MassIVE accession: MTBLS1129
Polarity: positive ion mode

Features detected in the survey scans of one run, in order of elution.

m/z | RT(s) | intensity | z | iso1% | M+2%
754.656 | 250 | 5.3e4 | - | - | -
637.400 | 250 | 4.7e4 | 2 | 111 | -
543.625 | 250 | 4.4e4 | - | - | -
936.328 | 250 | 4.3e4 | 1 | 69 | -
550.768 | 250 | 4.2e4 | - | - | -
550.337 | 250 | 4.2e4 | - | - | -
753.072 | 250 | 4.2e4 | - | - | -
947.589 | 250 | 4.0e4 | - | - | -
947.336 | 250 | 3.9e4 | - | - | -
551.189 | 250 | 3.8e4 | - | - | -
763.662 | 250 | 3.8e4 | - | - | -
544.045 | 250 | 3.7e4 | - | - | -
544.902 | 250 | 3.3e4 | - | - | -
538.327 | 250 | 3.2e4 | - | - | -
648.731 | 250 | 3.0e4 | - | - | -
549.075 | 250 | 2.8e4 | - | - | -
534.613 | 250 | 2.7e4 | - | - | -
763.262 | 250 | 2.6e4 | - | - | -
763.860 | 250 | 2.4e4 | - | - | -
758.460 | 250 | 2.1e4 | - | - | -
771.272 | 250 | 6.7e4 | - | - | -
645.237 | 250 | 6.6e4 | 3 | 110 | -
556.207 | 250 | 6.0e4 | - | - | -
771.474 | 250 | 6.0e4 | 1 | 56 | -
761.473 | 250 | 5.8e4 | - | - | -
770.481 | 250 | 5.6e4 | - | - | -
556.623 | 250 | 4.9e4 | - | - | -
557.621 | 250 | 4.6e4 | - | - | -
762.270 | 250 | 4.5e4 | - | - | -
639.560 | 250 | 4.5e4 | - | - | -
642.889 | 250 | 4.4e4 | 3 | 79 | -
762.867 | 250 | 4.3e4 | - | - | -
763.462 | 250 | 4.2e4 | - | - | -
761.878 | 250 | 4.2e4 | - | - | -
553.624 | 250 | 4.1e4 | - | - | -
770.682 | 250 | 3.8e4 | - | - | -
958.593 | 250 | 3.8e4 | - | - | -
771.670 | 250 | 3.7e4 | 1 | 50 | -
647.721 | 250 | 3.6e4 | - | - | -
643.720 | 250 | 3.6e4 | - | - | -
771.077 | 250 | 3.6e4 | - | - | -
948.825 | 250 | 3.5e4 | - | - | -
761.278 | 250 | 3.2e4 | - | - | -
636.574 | 250 | 3.1e4 | - | - | -
959.582 | 250 | 3.1e4 | - | - | -
648.378 | 250 | 3.0e4 | 2 | 84 | -
554.471 | 250 | 2.9e4 | - | - | -
550.920 | 250 | 2.9e4 | - | - | -
958.848 | 250 | 2.7e4 | - | - | -
551.046 | 250 | 2.7e4 | - | - | -
641.719 | 250 | 2.5e4 | - | - | -
554.322 | 250 | 2.3e4 | - | - | -
949.076 | 250 | 2.2e4 | - | - | -
652.906 | 251 | 6.7e4 | 3 | 178 | -
780.077 | 251 | 6.1e4 | 1 | 50 | -
650.235 | 251 | 5.5e4 | 1 | 51 | -
652.083 | 251 | 5.1e4 | 3 | 154 | -
770.280 | 251 | 5.1e4 | - | - | -
779.286 | 251 | 5.0e4 | - | - | -
644.736 | 251 | 4.9e4 | - | - | -
779.086 | 251 | 4.8e4 | - | - | -
562.916 | 251 | 4.6e4 | - | - | -
780.280 | 251 | 4.6e4 | - | - | -
553.771 | 251 | 4.5e4 | - | - | -
656.738 | 251 | 4.2e4 | 2 | 63 | -
560.063 | 251 | 4.1e4 | - | - | -
560.628 | 251 | 4.0e4 | - | - | -
653.586 | 251 | 3.9e4 | - | - | -
780.477 | 251 | 3.9e4 | - | - | -
563.625 | 251 | 3.8e4 | - | - | -
559.774 | 251 | 3.7e4 | - | - | -
562.780 | 251 | 3.6e4 | - | - | -
647.230 | 251 | 3.6e4 | - | - | -
650.399 | 251 | 3.5e4 | - | - | -
969.599 | 251 | 3.5e4 | - | - | -
656.906 | 251 | 3.5e4 | 3 | 76 | -
563.349 | 251 | 3.3e4 | - | - | -
970.837 | 251 | 3.2e4 | - | - | -
969.347 | 251 | 3.2e4 | 2 | 79 | -
626.383 | 251 | 2.7e4 | - | - | -
649.879 | 251 | 2.7e4 | - | - | -
564.472 | 251 | 2.5e4 | - | - | -
658.383 | 251 | 2.4e4 | - | - | -
789.485 | 251 | 1.9e4 | - | - | -
562.353 | 251 | 6.7e4 | - | - | -
563.062 | 251 | 6.4e4 | - | - | -
569.350 | 251 | 5.9e4 | - | - | -
568.932 | 251 | 5.5e4 | - | - | -
567.936 | 251 | 5.1e4 | - | - | -
788.095 | 251 | 5.1e4 | - | - | -
569.636 | 251 | 5.0e4 | - | - | -
788.881 | 251 | 4.8e4 | 1 | 65 | -
789.082 | 251 | 4.8e4 | - | - | -
654.728 | 251 | 4.7e4 | - | - | -
787.894 | 251 | 4.5e4 | - | - | -
659.913 | 251 | 4.4e4 | 3 | 164 | -
569.205 | 251 | 4.2e4 | - | - | -
657.738 | 251 | 4.1e4 | - | - | -
568.083 | 251 | 4.0e4 | - | - | -
570.203 | 251 | 3.9e4 | - | - | -
661.573 | 251 | 3.7e4 | - | - | -
570.056 | 251 | 3.6e4 | - | - | -
664.242 | 251 | 3.5e4 | 2 | 76 | -
779.882 | 251 | 3.4e4 | - | - | -
562.208 | 251 | 3.3e4 | - | - | -
560.772 | 251 | 3.3e4 | - | - | -
566.349 | 251 | 3.1e4 | - | - | -
980.351 | 251 | 3.1e4 | 2 | 79 | -
980.607 | 251 | 3.1e4 | - | - | -
788.294 | 251 | 3.1e4 | - | - | -
557.771 | 251 | 2.9e4 | - | - | -
658.734 | 251 | 2.9e4 | - | - | -
561.934 | 251 | 2.8e4 | - | - | -
970.587 | 251 | 2.6e4 | - | - | -
654.882 | 251 | 2.5e4 | - | - | -
572.352 | 251 | 2.3e4 | - | - | -
573.347 | 251 | 2.3e4 | - | - | -
575.785 | 251 | 6.6e4 | - | - | -
574.934 | 251 | 6.3e4 | - | - | -
575.072 | 251 | 6.1e4 | - | - | -
569.490 | 251 | 5.8e4 | - | - | -
668.742 | 251 | 5.5e4 | - | - | -
667.578 | 251 | 5.4e4 | 3 | 140 | -
666.923 | 251 | 5.1e4 | 3 | 92 | -
574.787 | 251 | 5.1e4 | - | - | -
675.913 | 251 | 4.7e4 | 3 | 74 | -
661.069 | 251 | 4.3e4 | 3 | 137 | -
575.216 | 251 | 4.3e4 | - | - | -
575.499 | 251 | 3.9e4 | - | - | -
576.484 | 251 | 3.9e4 | - | - | -
797.685 | 251 | 3.9e4 | - | - | -
572.636 | 251 | 3.8e4 | - | - | -
796.900 | 251 | 3.8e4 | - | - | -
575.925 | 251 | 3.7e4 | - | - | -
580.654 | 251 | 3.7e4 | - | - | -
568.495 | 251 | 3.6e4 | - | - | -
576.353 | 251 | 3.4e4 | - | - | -
788.687 | 251 | 3.2e4 | - | - | -
798.089 | 251 | 3.0e4 | - | - | -
582.790 | 251 | 2.9e4 | - | - | -
567.790 | 251 | 2.9e4 | - | - | -
991.617 | 251 | 2.9e4 | - | - | -
578.642 | 251 | 2.7e4 | - | - | -
571.786 | 251 | 2.7e4 | - | - | -
569.917 | 251 | 2.6e4 | - | - | -
566.201 | 251 | 2.4e4 | - | - | -
992.600 | 251 | 2.4e4 | - | - | -
576.207 | 251 | 2.4e4 | - | - | -
574.084 | 251 | 2.3e4 | - | - | -
806.295 | 251 | 2.1e4 | - | - | -
676.896 | 251 | 2.0e4 | - | - | -
675.084 | 252 | 6.6e4 | 3 | 64 | -
581.218 | 252 | 5.8e4 | - | - | -
581.363 | 252 | 5.7e4 | - | - | -
581.929 | 252 | 5.5e4 | - | - | -
674.261 | 252 | 5.2e4 | 3 | 71 | -
582.071 | 252 | 5.1e4 | - | - | -
587.507 | 252 | 5.1e4 | - | - | -
581.790 | 252 | 4.8e4 | - | - | -
581.507 | 252 | 4.8e4 | - | - | -
578.786 | 252 | 4.2e4 | - | - | -
674.424 | 252 | 4.1e4 | 3 | 68 | -
582.216 | 252 | 4.0e4 | - | - | -
806.694 | 252 | 3.8e4 | 1 | 53 | -
674.919 | 252 | 3.8e4 | 3 | 198 | -
581.646 | 252 | 3.7e4 | - | - | -
581.085 | 252 | 3.6e4 | - | - | -
580.798 | 252 | 3.4e4 | - | - | -
805.704 | 252 | 3.4e4 | - | - | -
806.494 | 252 | 3.3e4 | - | - | -
805.505 | 252 | 3.3e4 | - | - | -
797.492 | 252 | 2.9e4 | - | - | -
576.634 | 252 | 2.8e4 | - | - | -
580.942 | 252 | 2.7e4 | - | - | -
679.753 | 252 | 2.7e4 | - | - | -
806.895 | 252 | 2.7e4 | - | - | -
678.753 | 252 | 2.7e4 | - | - | -
672.246 | 252 | 2.7e4 | - | - | -
814.505 | 252 | 2.6e4 | - | - | -
805.903 | 252 | 2.5e4 | - | - | -
992.852 | 252 | 2.5e4 | - | - | -
683.588 | 252 | 2.3e4 | - | - | -
674.100 | 252 | 2.3e4 | - | - | -
815.699 | 252 | 2.2e4 | - | - | -
584.796 | 252 | 2.2e4 | - | - | -
667.419 | 252 | 2.0e4 | - | - | -
593.941 | 252 | 5.4e4 | 1 | 61 | -
682.421 | 252 | 5.4e4 | 3 | 83 | -
587.796 | 252 | 5.4e4 | - | - | -
588.218 | 252 | 5.1e4 | - | - | -
683.251 | 252 | 4.4e4 | - | - | -
586.947 | 252 | 4.4e4 | - | - | -
588.359 | 252 | 4.2e4 | - | - | -
586.801 | 252 | 4.0e4 | - | - | -
681.602 | 252 | 3.9e4 | 3 | 68 | -
594.081 | 252 | 3.9e4 | 1 | 55 | -
594.799 | 252 | 3.8e4 | - | - | -
690.755 | 252 | 3.7e4 | - | - | -
588.078 | 252 | 3.5e4 | - | - | -
593.660 | 252 | 3.5e4 | - | - | -
587.945 | 252 | 3.3e4 | - | - | -
585.071 | 252 | 3.2e4 | - | - | -
591.494 | 252 | 3.2e4 | - | - | -
588.645 | 252 | 3.0e4 | - | - | -
587.094 | 252 | 3.0e4 | - | - | -
588.926 | 252 | 2.7e4 | - | - | -
590.798 | 252 | 2.7e4 | - | - | -
593.375 | 252 | 2.6e4 | - | - | -
688.934 | 252 | 2.4e4 | - | - | -
591.643 | 252 | 2.4e4 | - | - | -
585.782 | 252 | 2.2e4 | - | - | -
592.949 | 252 | 2.2e4 | - | - | -
678.917 | 252 | 2.2e4 | - | - | -
590.948 | 252 | 2.0e4 | - | - | -
686.259 | 252 | 2.0e4 | - | - | -
598.347 | 252 | 1.9e4 | - | - | -
693.761 | 252 | 1.8e4 | - | - | -
593.801 | 252 | 6.1e4 | - | - | -
600.231 | 252 | 5.5e4 | - | - | -
594.508 | 252 | 5.1e4 | - | - | -
594.651 | 252 | 5.1e4 | - | - | -
689.757 | 252 | 4.6e4 | 2 | 52 | -
689.926 | 252 | 4.6e4 | - | - | -
588.508 | 252 | 4.2e4 | - | - | -
697.097 | 252 | 4.1e4 | 3 | 63 | -
600.943 | 252 | 4.0e4 | - | - | -
689.108 | 252 | 3.9e4 | - | - | -
697.268 | 252 | 3.8e4 | 1 | 63 | -
593.099 | 252 | 3.5e4 | - | - | -
600.661 | 252 | 3.5e4 | - | - | -
597.647 | 252 | 3.1e4 | - | - | -
587.368 | 252 | 3.0e4 | - | - | -
696.611 | 252 | 2.9e4 | - | - | -
690.586 | 252 | 2.9e4 | - | - | -
591.511 | 252 | 2.8e4 | - | - | -
601.501 | 252 | 2.8e4 | - | - | -
597.800 | 252 | 2.7e4 | - | - | -
824.109 | 252 | 2.6e4 | - | - | -
696.438 | 252 | 2.6e4 | - | - | -
585.216 | 252 | 2.6e4 | - | - | -
815.295 | 252 | 2.5e4 | - | - | -
823.314 | 252 | 2.5e4 | - | - | -
824.301 | 252 | 2.5e4 | - | - | -
590.645 | 252 | 2.4e4 | - | - | -
594.222 | 252 | 2.3e4 | - | - | -
600.517 | 252 | 2.2e4 | - | - | -
833.110 | 252 | 2.2e4 | - | - | -
604.349 | 252 | 2.1e4 | - | - | -
823.112 | 252 | 2.0e4 | - | - | -
598.497 | 252 | 1.9e4 | - | - | -
815.102 | 252 | 1.7e4 | - | - | -
833.312 | 252 | 1.6e4 | - | - | -
606.521 | 253 | 5.3e4 | - | - | -
600.803 | 253 | 4.9e4 | 1 | 51 | -
606.378 | 253 | 4.5e4 | - | - | -
607.229 | 253 | 4.0e4 | - | - | -
606.665 | 253 | 3.9e4 | - | - | -
599.951 | 253 | 3.7e4 | - | - | -
600.372 | 253 | 3.5e4 | - | - | -
605.814 | 253 | 3.4e4 | - | - | -
606.807 | 253 | 3.3e4 | - | - | -
601.082 | 253 | 3.3e4 | - | - | -
607.089 | 253 | 3.2e4 | - | - | -
607.371 | 253 | 3.0e4 | - | - | -
599.671 | 253 | 2.9e4 | - | - | -
599.530 | 253 | 2.8e4 | - | - | -
704.768 | 253 | 2.7e4 | 2 | 92 | -
697.928 | 253 | 2.5e4 | 3 | 96 | -
613.659 | 253 | 2.3e4 | - | - | -
832.118 | 253 | 2.3e4 | - | - | -
831.918 | 253 | 2.2e4 | - | - | -
705.432 | 253 | 2.2e4 | - | - | -
703.778 | 253 | 2.2e4 | 3 | 67 | -
593.234 | 253 | 2.1e4 | - | - | -
704.268 | 253 | 2.1e4 | 3 | 179 | -
604.651 | 253 | 2.0e4 | - | - | -
603.655 | 253 | 1.9e4 | - | - | -
606.106 | 253 | 1.8e4 | - | - | -
840.926 | 253 | 1.8e4 | - | - | -
610.501 | 253 | 1.8e4 | - | - | -
604.500 | 253 | 1.7e4 | - | - | -
703.943 | 253 | 1.6e4 | - | - | -
614.354 | 253 | 1.3e4 | - | - | -
612.809 | 253 | 4.9e4 | 1 | 46 | -
612.961 | 253 | 3.7e4 | - | - | -
613.375 | 253 | 3.3e4 | - | - | -
618.966 | 253 | 3.1e4 | - | - | -
611.959 | 253 | 3.0e4 | - | - | -
605.958 | 253 | 3.0e4 | - | - | -
605.667 | 253 | 2.9e4 | - | - | -
613.519 | 253 | 2.8e4 | - | - | -
711.771 | 253 | 2.8e4 | 1 | 52 | -
711.938 | 253 | 2.4e4 | 2 | 58 | -
607.652 | 253 | 2.3e4 | 1 | 54 | -
599.378 | 253 | 2.2e4 | - | - | -
618.818 | 253 | 2.1e4 | - | - | -
607.936 | 253 | 2.1e4 | - | - | -
841.921 | 253 | 2.1e4 | - | - | -
711.123 | 253 | 1.8e4 | - | - | -
610.369 | 253 | 1.7e4 | - | - | -
710.950 | 253 | 1.6e4 | 3 | 98 | -
616.655 | 253 | 1.6e4 | - | - | -
700.763 | 253 | 1.6e4 | - | - | -
712.604 | 253 | 1.5e4 | - | - | -
849.725 | 253 | 1.5e4 | - | - | -
718.283 | 253 | 1.4e4 | 3 | 86 | -
705.594 | 253 | 1.3e4 | - | - | -
849.531 | 253 | 1.2e4 | - | - | -
851.709 | 253 | 1.1e4 | - | - | -
620.658 | 253 | 1.1e4 | - | - | -
612.668 | 253 | 4.9e4 | - | - | -
619.811 | 253 | 3.0e4 | - | - | -
619.665 | 253 | 2.8e4 | - | - | -
612.110 | 253 | 2.4e4 | - | - | -
612.524 | 253 | 2.3e4 | - | - | -
619.950 | 253 | 2.0e4 | - | - | -
613.234 | 253 | 1.9e4 | - | - | -
719.279 | 253 | 1.9e4 | - | - | -
625.956 | 253 | 1.9e4 | - | - | -
626.102 | 253 | 1.8e4 | - | - | -
624.681 | 253 | 1.6e4 | - | - | -
616.521 | 253 | 1.4e4 | - | - | -
626.238 | 253 | 1.3e4 | - | - | -
850.922 | 253 | 1.3e4 | - | - | -
625.117 | 253 | 1.3e4 | - | - | -
618.263 | 253 | 1.3e4 | - | - | -
618.680 | 253 | 1.2e4 | - | - | -
720.104 | 253 | 1.2e4 | - | - | -
624.971 | 253 | 1.1e4 | - | - | -
727.441 | 253 | 1.1e4 | - | - | -
632.389 | 253 | 9.9e3 | - | - | -
619.110 | 254 | 2.4e4 | - | - | -
625.247 | 254 | 2.0e4 | - | - | -
631.681 | 254 | 1.9e4 | - | - | -
625.531 | 254 | 1.9e4 | - | - | -
631.822 | 254 | 1.9e4 | - | - | -
631.538 | 254 | 1.8e4 | - | - | -
625.818 | 254 | 1.7e4 | - | - | -
726.448 | 254 | 1.6e4 | 3 | 85 | -
638.534 | 254 | 1.4e4 | - | - | -
726.615 | 254 | 1.4e4 | - | - | -
624.536 | 254 | 1.4e4 | - | - | -
630.830 | 254 | 1.3e4 | - | - | -
631.971 | 254 | 1.0e4 | - | - | -
639.388 | 254 | 9.6e3 | - | - | -
626.805 | 254 | 9.2e3 | - | - | -
113.964 | 254 | 1.5e4 | - | - | -
630.975 | 254 | 1.4e4 | - | - | -
638.674 | 254 | 1.2e4 | - | - | -
637.827 | 254 | 1.2e4 | - | - | -
638.821 | 254 | 1.1e4 | - | - | -
632.533 | 254 | 1.1e4 | - | - | -
638.112 | 254 | 1.1e4 | - | - | -
733.955 | 254 | 9.4e3 | - | - | -
734.612 | 254 | 8.8e3 | - | - | -
560.478 | 254 | 7.8e3 | - | - | -
566.483 | 254 | 6.3e3 | - | - | -
644.966 | 254 | 1.1e4 | - | - | -
644.401 | 254 | 9.4e3 | - | - | -
643.979 | 254 | 7.1e3 | - | - | -
650.401 | 254 | 6.4e3 | - | - | -
572.235 | 254 | 5.4e3 | - | - | -
455.289 | 255 | 1.6e4 | 1 | 25 | -
479.142 | 256 | 3.1e4 | 1 | 18 | 102
470.136 | 256 | 6.7e3 | - | - | -
929.127 | 257 | 7.1e3 | - | - | -
929.307 | 257 | 5.3e3 | - | - | -
202.216 | 257 | 9.8e3 | - | - | -
290.074 | 258 | 9.6e3 | - | - | -
398.341 | 258 | 6.6e3 | - | - | -
353.227 | 259 | 1.0e4 | - | - | -
261.110 | 259 | 4.1e4 | - | - | -
199.183 | 261 | 2.6e4 | - | - | -
262.236 | 261 | 1.2e4 | - | - | -
558.361 | 262 | 4.5e4 | 1 | 27 | -
738.436 | 262 | 6.8e3 | 1 | 51 | -
412.285 | 263 | 4.4e4 | 1 | 26 | 15
430.294 | 263 | 3.1e4 | 1 | 28 | -
252.633 | 263 | 2.1e4 | - | - | -
504.262 | 263 | 1.4e4 | 1 | 27 | -
488.295 | 263 | 1.2e4 | 1 | 28 | -
160.987 | 264 | 7.5e3 | - | - | -
246.151 | 265 | 2.3e4 | - | - | -
231.907 | 265 | 6.1e3 | - | - | -
742.456 | 266 | 5.3e3 | - | - | -
272.936 | 268 | 7.7e3 | - | - | -
298.044 | 271 | 3.9e4 | - | - | -
241.981 | 271 | 2.3e4 | - | - | -
316.055 | 271 | 1.5e4 | - | - | -
188.919 | 271 | 1.4e4 | - | - | -
318.877 | 271 | 1.1e4 | - | - | -
231.908 | 271 | 9.5e3 | - | - | -
101.950 | 271 | 9.5e3 | - | - | -
151.035 | 271 | 8.3e3 | - | - | -
143.997 | 274 | 2.8e4 | - | - | -
557.218 | 274 | 9.9e3 | 1 | 28 | -
279.092 | 274 | 8.5e3 | - | - | -
287.173 | 276 | 8.1e3 | - | - | -
367.137 | 277 | 6.3e3 | - | - | -
250.177 | 279 | 1.1e4 | 1 | 17 | -
